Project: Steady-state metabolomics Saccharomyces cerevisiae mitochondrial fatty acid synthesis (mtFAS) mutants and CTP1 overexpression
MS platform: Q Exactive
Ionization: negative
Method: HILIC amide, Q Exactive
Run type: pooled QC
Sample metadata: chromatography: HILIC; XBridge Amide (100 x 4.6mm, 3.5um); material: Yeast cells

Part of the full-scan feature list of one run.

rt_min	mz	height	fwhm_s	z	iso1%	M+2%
2.50	180.842	4.1e6	1	-	-	-
2.50	178.844	4.0e6	1	-	-	-
2.50	106.038	3.5e6	2	-	-	-
2.50	90.013	1.6e6	6	-	-	-
2.50	114.010	1.4e6	2	-	-	-
2.51	120.061	1.7e6	9	-	-	-
2.51	202.074	7.0e6	16	-	-	-
2.51	214.074	6.9e6	16	-	-	-
2.51	227.105	5.6e6	12	-	-	-
2.51	82.041	5.5e6	3	-	-	-
2.51	216.089	4.7e6	16	-	-	-
2.51	204.089	3.8e6	13	-	-	-
2.51	104.026	3.7e6	17	-	-	-
2.51	191.058	3.3e6	19	-	-	-
2.51	282.111	2.6e6	4	-	-	-
2.51	240.089	2.5e6	18	-	-	-
2.51	215.105	2.4e6	4	-	-	-
2.51	202.110	2.4e6	4	-	-	-
2.51	218.105	2.2e6	4	-	-	-
2.51	280.095	1.9e6	2	-	-	-
2.51	216.053	1.9e6	13	-	-	-
2.51	175.099	1.9e6	4	-	-	-
2.51	122.073	1.8e6	7	-	-	-
2.51	193.073	1.7e6	4	-	-	-
2.51	185.071	1.7e6	19	-	-	-
2.51	244.084	1.7e6	9	-	-	-
2.51	123.068	1.6e6	14	-	-	-
2.51	265.084	1.6e6	6	-	-	-
2.51	160.088	1.6e6	5	-	-	-
2.51	256.095	1.5e6	8	-	-	-
2.51	220.084	1.5e6	4	-	-	-
2.51	254.105	1.4e6	2	-	-	-
2.51	225.053	1.3e6	17	-	-	-
2.51	179.094	1.1e6	8	-	-	-
2.51	211.099	1.1e6	9	-	-	-
2.51	185.066	1.1e6	7	-	-	-
2.51	273.110	1.1e6	7	-	-	-
2.51	225.078	9.7e5	4	-	-	-
2.52	96.057	6.7e6	14	-	-	-
2.52	188.094	5.7e6	12	-	-	-
2.52	162.079	4.8e6	12	-	-	-
2.52	135.068	4.5e6	13	-	-	-
2.52	190.074	4.2e6	17	-	-	-
2.52	160.063	4.1e6	16	-	-	-
2.52	255.100	3.8e6	12	-	-	-
2.52	214.110	3.1e6	4	-	-	-
2.52	253.121	2.6e6	4	-	-	-
2.52	267.100	2.6e6	13	-	-	-
2.52	176.094	2.4e6	4	-	-	-
2.52	257.116	2.3e6	3	-	-	-
2.52	241.121	2.0e6	2	-	-	-
2.52	110.073	2.0e6	11	-	-	-
2.52	149.084	1.9e6	5	-	-	-
2.52	199.082	1.6e6	11	-	-	-
2.52	281.116	1.4e6	4	-	-	-
2.52	319.142	1.4e6	1	-	-	-
2.52	231.100	1.3e6	11	-	-	-
2.52	306.122	1.2e6	5	-	-	-
2.52	163.099	1.1e6	14	-	-	-
2.52	227.094	1.1e6	9	-	-	-
2.52	134.047	1.9e6	3	-	-	-
2.53	82.030	4.7e6	5	-	-	-
2.53	137.084	1.2e6	11	-	-	-
2.53	107.038	5.6e6	7	-	-	-
2.53	158.056	3.2e6	16	-	-	-
2.53	135.040	1.7e6	6	-	-	-
2.53	143.049	9.6e5	16	-	-	-
2.53	120.033	9.5e5	7	-	-	-
2.54	281.248	1.3e6	11	-	-	-
2.55	138.031	2.7e6	18	-	-	-
2.55	130.029	1.6e6	17	-	-	-
2.55	142.016	1.5e6	3	-	-	-
2.55	172.027	1.4e6	6	-	-	-
2.55	174.050	1.2e6	3	-	-	-
2.56	241.084	4.1e6	11	-	-	-
2.56	222.079	3.4e6	7	-	-	-
2.56	292.132	2.7e6	1	-	-	-
2.56	268.131	2.0e6	3	-	-	-
2.56	211.063	1.8e6	2	-	-	-
2.56	236.094	1.8e6	9	-	-	-
2.56	217.084	1.6e6	15	-	-	-
2.56	154.041	1.6e6	13	-	-	-
2.56	242.068	1.5e6	6	-	-	-
2.56	335.137	1.5e6	5	-	-	-
2.56	252.089	1.3e6	2	-	-	-
2.56	228.053	1.3e6	7	-	-	-
2.56	164.058	1.3e6	17	-	-	-
2.56	180.032	1.2e6	6	-	-	-
2.56	304.132	1.2e6	3	-	-	-
2.56	186.086	1.0e6	8	-	-	-
2.56	275.105	9.7e5	5	-	-	-
2.56	103.018	1.6e6	3	-	-	-
2.56	113.000	1.4e6	13	-	-	-
2.57	170.047	7.0e6	6	-	-	-
2.57	141.021	4.9e6	2	-	-	-
2.57	111.020	3.9e6	16	-	-	-
2.57	130.046	3.2e6	15	-	-	-
2.57	173.066	3.1e6	6	-	-	-
2.57	119.037	2.6e6	18	-	-	-
2.57	209.058	2.3e6	6	-	-	-
2.57	156.032	2.0e6	2	-	-	-
2.57	221.058	1.8e6	5	-	-	-
2.57	173.058	1.8e6	13	-	-	-
2.57	167.037	1.7e6	3	-	-	-
2.57	133.057	1.7e6	14	-	-	-
2.57	236.069	1.7e6	2	-	-	-
2.57	194.047	1.6e6	12	-	-	-
2.57	183.043	1.5e6	3	-	-	-
2.57	197.047	1.5e6	19	-	-	-
2.57	212.069	1.3e6	13	-	-	-
2.57	140.026	1.3e6	3	-	-	-
2.57	169.040	1.2e6	5	-	-	-
2.57	108.040	5.7e6	6	-	-	-
2.57	135.032	5.6e6	8	-	-	-
2.57	200.058	5.5e6	18	-	-	-
2.57	132.021	4.0e6	7	-	-	-
2.57	186.042	3.8e6	3	-	-	-
2.57	144.021	3.6e6	13	-	-	-
2.57	144.044	3.3e6	6	-	-	-
2.57	133.016	2.4e6	3	-	-	-
2.57	77.014	2.3e6	14	-	-	-
2.57	168.032	1.9e6	3	-	-	-
2.57	120.044	1.6e6	11	-	-	-
2.57	183.031	1.6e6	16	-	-	-
2.57	213.053	1.4e6	4	-	-	-
2.57	197.066	1.4e6	5	-	-	-
2.57	80.002	1.0e6	6	-	-	-
2.58	106.005	1.6e6	8	-	-	-
2.58	160.016	1.3e6	3	-	-	-
2.58	105.034	1.3e6	6	-	-	-
2.59	119.045	3.2e6	6	-	-	-
2.59	132.034	1.1e6	3	-	-	-
2.60	117.929	2.0e6	13	-	-	-
2.61	295.106	1.2e6	16	-	-	-
2.61	189.090	1.1e6	4	-	-	-
2.61	245.079	1.0e6	8	-	-	-
2.61	106.045	6.3e6	1	-	-	-
2.61	82.030	2.9e6	2	-	-	-
2.61	215.069	2.3e6	14	-	-	-
2.61	238.110	1.4e6	11	-	-	-
2.61	106.078	9.9e5	9	-	-	-
2.61	188.058	5.8e6	24	-	-	-
2.61	146.047	4.4e6	10	-	-	-
2.61	171.031	2.6e6	6	-	-	-
2.61	108.034	2.1e6	6	-	-	-
2.62	238.085	6.6e6	2	-	-	-
2.62	264.100	6.4e6	5	-	-	-
2.62	187.074	6.2e6	14	-	-	-
2.62	266.116	5.5e6	3	-	-	-
2.62	251.105	5.3e6	3	-	-	-
2.62	279.111	5.2e6	2	-	-	-
2.62	201.090	5.1e6	13	-	-	-
2.62	249.089	4.8e6	3	-	-	-
2.62	278.116	4.7e6	4	1	19	-
2.62	226.074	4.6e6	5	-	-	-
2.62	250.085	4.4e6	2	-	-	-
2.62	181.052	4.3e6	10	-	-	-
2.62	291.111	4.2e6	2	-	-	-
2.62	276.100	4.2e6	2	-	-	-
2.62	229.084	4.2e6	14	-	-	-
2.62	240.100	4.1e6	3	-	-	-
2.62	243.100	4.1e6	16	-	-	-
2.62	305.127	4.1e6	3	-	-	-
2.62	195.068	3.9e6	16	-	-	-
2.62	185.047	3.6e6	16	-	-	-
2.62	254.116	3.6e6	2	-	-	-
2.62	303.111	3.5e6	2	-	-	-
2.62	208.063	3.5e6	2	-	-	-
2.62	235.074	3.5e6	2	-	-	-
2.62	212.058	3.5e6	13	-	-	-
2.62	227.069	3.4e6	10	-	-	-
2.62	197.058	3.3e6	10	-	-	-
2.62	268.095	3.2e6	2	-	-	-
2.62	293.127	3.1e6	2	-	-	-
2.62	134.047	3.0e6	6	-	-	-
2.62	226.085	3.0e6	6	-	-	-
2.62	203.058	3.0e6	16	-	-	-
2.62	253.084	2.9e6	13	-	-	-
2.62	332.138	2.8e6	2	-	-	-
2.62	241.121	2.8e6	2	-	-	-
2.62	280.132	2.7e6	2	-	-	-
2.62	344.137	2.7e6	1	-	-	-
2.62	290.116	2.7e6	2	-	-	-
2.62	318.122	2.7e6	2	-	-	-
2.62	277.095	2.7e6	2	-	-	-
2.62	319.142	2.6e6	1	-	-	-
2.62	307.142	2.6e6	2	-	-	-
2.62	294.111	2.6e6	2	-	-	-
2.62	317.127	2.5e6	2	-	-	-
2.62	228.101	2.5e6	3	-	-	-
2.62	262.085	2.5e6	3	-	-	-
2.62	263.105	2.5e6	2	-	-	-
2.62	239.069	2.4e6	6	-	-	-
2.62	267.111	2.3e6	2	-	-	-
2.62	185.058	2.2e6	2	-	-	-
2.62	224.058	2.1e6	3	-	-	-
2.62	251.069	2.1e6	2	-	-	-
2.62	296.126	2.1e6	2	-	-	-
2.62	218.068	2.1e6	4	-	-	-
2.62	238.074	2.1e6	3	-	-	-
2.62	270.111	2.1e6	5	-	-	-
2.62	330.122	2.0e6	2	-	-	-
2.62	309.122	1.9e6	2	-	-	-
2.62	265.095	1.9e6	2	-	-	-
2.62	307.106	1.8e6	2	-	-	-
2.62	224.069	1.8e6	5	-	-	-
2.62	254.080	1.8e6	3	-	-	-
2.62	295.142	1.7e6	2	-	-	-
2.62	358.153	1.7e6	3	-	-	-
2.62	371.148	1.6e6	2	-	-	-
2.62	274.085	1.6e6	2	-	-	-
2.62	321.122	1.6e6	3	-	-	-
2.62	331.142	1.6e6	5	-	-	-
2.62	288.100	1.6e6	3	-	-	-
2.62	229.121	1.6e6	9	-	-	-
2.62	297.122	1.5e6	1	-	-	-
2.62	266.079	1.5e6	3	-	-	-
2.62	320.138	1.5e6	5	-	-	-
2.62	214.085	1.5e6	8	-	-	-
2.62	281.127	1.5e6	6	-	-	-
2.62	289.095	1.5e6	4	-	-	-
2.62	253.096	1.5e6	2	-	-	-
2.62	292.095	1.5e6	4	-	-	-
2.62	247.074	1.4e6	2	-	-	-
2.62	323.137	1.4e6	11	-	-	-
2.62	329.127	1.4e6	2	-	-	-
2.62	261.089	1.4e6	8	-	-	-
2.62	346.153	1.4e6	4	-	-	-
2.62	279.100	1.4e6	2	-	-	-
2.62	259.095	1.4e6	4	-	-	-
2.62	306.122	1.4e6	2	-	-	-
2.62	242.116	1.3e6	3	-	-	-
2.62	248.069	1.2e6	2	-	-	-
2.62	343.141	1.2e6	3	-	-	-
2.62	184.052	1.2e6	10	-	-	-
2.62	206.068	1.2e6	14	-	-	-
2.62	201.098	1.1e6	20	-	-	-
2.62	360.132	1.1e6	1	-	-	-
2.62	310.106	1.1e6	6	-	-	-
2.62	334.153	1.1e6	6	-	-	-
2.62	333.158	9.9e5	2	-	-	-
2.62	285.110	9.8e5	13	-	-	-
2.62	255.064	9.8e5	5	-	-	-
2.62	320.127	9.5e5	5	-	-	-
2.62	190.110	9.5e5	3	-	-	-
2.62	156.040	9.4e5	2	-	-	-
2.63	97.005	4.8e6	4	-	-	-
2.63	106.046	3.2e6	2	-	-	-
2.63	93.013	1.1e6	8	-	-	-
2.64	122.040	1.3e6	2	-	-	-
2.65	93.021	5.0e6	1	-	-	-
2.65	354.088	4.3e6	2	1	23	-
2.65	123.020	4.0e6	19	-	-	-
2.65	134.047	3.9e6	2	-	-	-
2.65	94.005	3.7e6	1	-	-	-
2.65	174.042	3.7e6	13	-	-	-
2.65	189.042	3.5e6	1	-	-	-
2.65	124.016	3.4e6	4	-	-	-
2.65	162.031	3.4e6	22	-	-	-
2.65	136.016	3.0e6	2	-	-	-
2.65	177.042	2.8e6	16	-	-	-
2.65	175.026	2.8e6	2	-	-	-
2.65	165.042	2.5e6	2	-	-	-
2.65	163.026	2.5e6	2	-	-	-
2.65	123.032	2.5e6	13	-	-	-
2.65	132.032	2.5e6	2	-	-	-
2.65	148.016	2.5e6	2	-	-	-
2.65	174.031	2.3e6	3	-	-	-
2.65	151.026	2.2e6	1	-	-	-
2.65	255.233	2.2e6	3	-	-	-
2.65	283.264	2.1e6	2	-	-	-
2.65	204.053	2.0e6	1	-	-	-
2.65	162.042	1.9e6	2	-	-	-
2.65	112.016	1.9e6	2	-	-	-
2.65	190.037	1.8e6	1	-	-	-
2.65	215.058	1.8e6	1	-	-	-
2.65	144.032	1.7e6	3	-	-	-
2.65	202.037	1.7e6	1	-	-	-
2.65	201.053	1.6e6	1	-	-	-
2.65	178.026	1.6e6	2	-	-	-
2.65	160.027	1.6e6	7	-	-	-
2.65	121.005	1.5e6	5	-	-	-
2.65	161.011	1.5e6	1	-	-	-
2.65	203.069	1.5e6	3	-	-	-
2.65	151.015	1.5e6	2	-	-	-
2.65	96.021	1.5e6	1	-	-	-
2.65	134.000	1.4e6	4	-	-	-
2.65	153.031	1.4e6	2	-	-	-
2.65	192.042	1.4e6	2	-	-	-
2.65	199.037	1.3e6	1	-	-	-
2.65	180.042	1.2e6	2	-	-	-
2.65	147.020	1.2e6	4	-	-	-
2.65	125.000	1.2e6	13	-	-	-
2.65	126.020	1.2e6	3	-	-	-
2.65	139.015	1.2e6	4	-	-	-
2.65	187.026	1.1e6	10	-	-	-
2.65	207.052	1.1e6	3	-	-	-
2.65	242.080	1.1e6	11	-	-	-
2.65	149.011	1.1e6	2	-	-	-
2.65	112.004	9.8e5	2	-	-	-
2.65	110.000	9.5e5	2	-	-	-
2.65	114.937	9.6e5	6	-	-	-
2.66	101.000	3.5e6	4	-	-	-
2.67	315.100	4.9e6	4	-	-	-
2.67	82.041	3.6e6	2	-	-	-
2.67	135.945	1.9e6	9	-	-	-
2.67	221.058	1.5e6	2	-	-	-
2.67	427.322	1.5e6	3	-	-	-
2.67	206.047	1.1e6	3	-	-	-
2.67	99.020	6.3e6	13	-	-	-
2.67	118.045	1.0e6	2	-	-	-
2.68	134.047	3.8e6	1	-	-	-
2.68	315.254	1.5e6	3	-	-	-
2.68	165.056	1.3e6	6	-	-	-
2.69	479.161	3.1e6	3	1	21	-
2.69	134.060	3.9e6	24	-	-	-
2.70	107.038	5.5e6	2	-	-	-
2.70	82.041	4.1e6	2	-	-	-
2.70	141.021	5.8e6	3	-	-	-
2.70	291.111	2.2e6	7	-	-	-
2.70	330.122	1.1e6	5	-	-	-
2.71	116.051	1.5e6	3	-	-	-
2.71	241.073	5.5e6	2	-	-	-
2.71	82.030	2.8e6	6	-	-	-
2.71	131.072	1.5e6	4	-	-	-
2.71	275.069	1.5e6	3	-	-	-
2.71	291.100	1.1e6	4	-	-	-
2.71	114.934	1.0e6	13	-	-	-
2.71	106.005	1.4e6	3	-	-	-
2.72	106.045	5.9e6	1	-	-	-
2.72	158.036	4.7e6	21	-	-	-
2.72	334.115	4.5e6	4	-	-	-
2.72	114.010	2.1e6	2	-	-	-
2.72	110.025	1.7e6	4	-	-	-
2.72	118.045	1.1e6	2	-	-	-
2.73	117.021	6.5e6	3	-	-	-
2.73	108.021	6.4e6	4	-	-	-
2.73	118.005	3.5e6	3	-	-	-
2.73	124.016	3.0e6	2	-	-	-
2.73	102.010	2.9e6	3	-	-	-
2.73	171.031	2.8e6	2	-	-	-
2.73	198.042	2.3e6	2	-	-	-
2.73	147.040	1.6e6	5	-	-	-
2.73	133.016	1.6e6	6	-	-	-
2.73	221.058	1.4e6	5	-	-	-
2.73	194.047	1.3e6	3	-	-	-
2.73	183.051	1.1e6	2	-	-	-
2.73	169.016	9.5e5	2	-	-	-
2.73	135.971	4.6e6	1	-	-	-
2.73	112.986	2.5e6	1	-	-	-
2.73	113.061	1.5e6	6	-	-	-
2.73	179.989	9.5e5	9	-	-	-
2.74	82.041	5.3e6	1	-	-	-
2.74	113.025	1.8e6	3	-	-	-
2.74	101.025	6.9e6	3	-	-	-
2.74	714.509	5.6e6	3	1	43	19
2.74	134.047	4.7e6	2	-	-	-
2.74	85.030	2.7e6	2	-	-	-
2.74	71.014	2.5e6	2	-	-	-
2.74	799.561	2.0e6	1	-	-	-
2.74	450.263	2.0e6	3	-	-	-
2.74	202.110	1.7e6	2	-	-	-
2.74	643.434	1.6e6	3	-	-	-
2.74	89.025	1.6e6	3	-	-	-
2.74	115.040	1.6e6	4	-	-	-
2.74	816.575	1.6e6	3	-	-	-
2.74	277.122	1.4e6	6	-	-	-
2.75	162.079	4.4e6	3	-	-	-
2.75	176.094	2.1e6	3	-	-	-
2.75	313.129	1.7e6	3	-	-	-
2.75	211.063	1.4e6	2	-	-	-
2.75	279.100	1.3e6	3	-	-	-
2.75	174.079	6.3e6	19	-	-	-
2.75	227.105	5.8e6	3	-	-	-
2.75	188.094	5.6e6	6	-	-	-
2.75	266.116	5.0e6	2	-	-	-
2.75	229.084	4.8e6	2	-	-	-
2.75	251.105	4.1e6	3	-	-	-
2.75	264.100	3.9e6	5	-	-	-
2.75	255.100	3.8e6	2	-	-	-
2.75	278.116	3.5e6	2	-	-	-
2.75	267.100	3.0e6	2	-	-	-
2.75	257.116	3.0e6	1	-	-	-
2.75	249.089	2.9e6	4	-	-	-
2.75	240.100	2.8e6	7	-	-	-
2.75	222.079	2.8e6	8	-	-	-
2.75	253.121	2.8e6	3	-	-	-
2.75	305.127	2.7e6	1	-	-	-
2.75	213.078	2.7e6	2	-	-	-
2.75	293.127	2.6e6	2	-	-	-
2.75	269.116	2.6e6	3	-	-	-
2.75	292.132	2.5e6	2	-	-	-
2.75	280.132	2.4e6	2	-	-	-
2.75	317.127	2.2e6	3	-	-	-
2.75	280.095	2.1e6	4	-	-	-
2.75	265.121	2.0e6	3	-	-	-
2.75	270.111	2.0e6	3	-	-	-
2.75	238.074	1.9e6	3	-	-	-
2.75	281.116	1.9e6	3	-	-	-
2.75	307.142	1.9e6	2	-	-	-
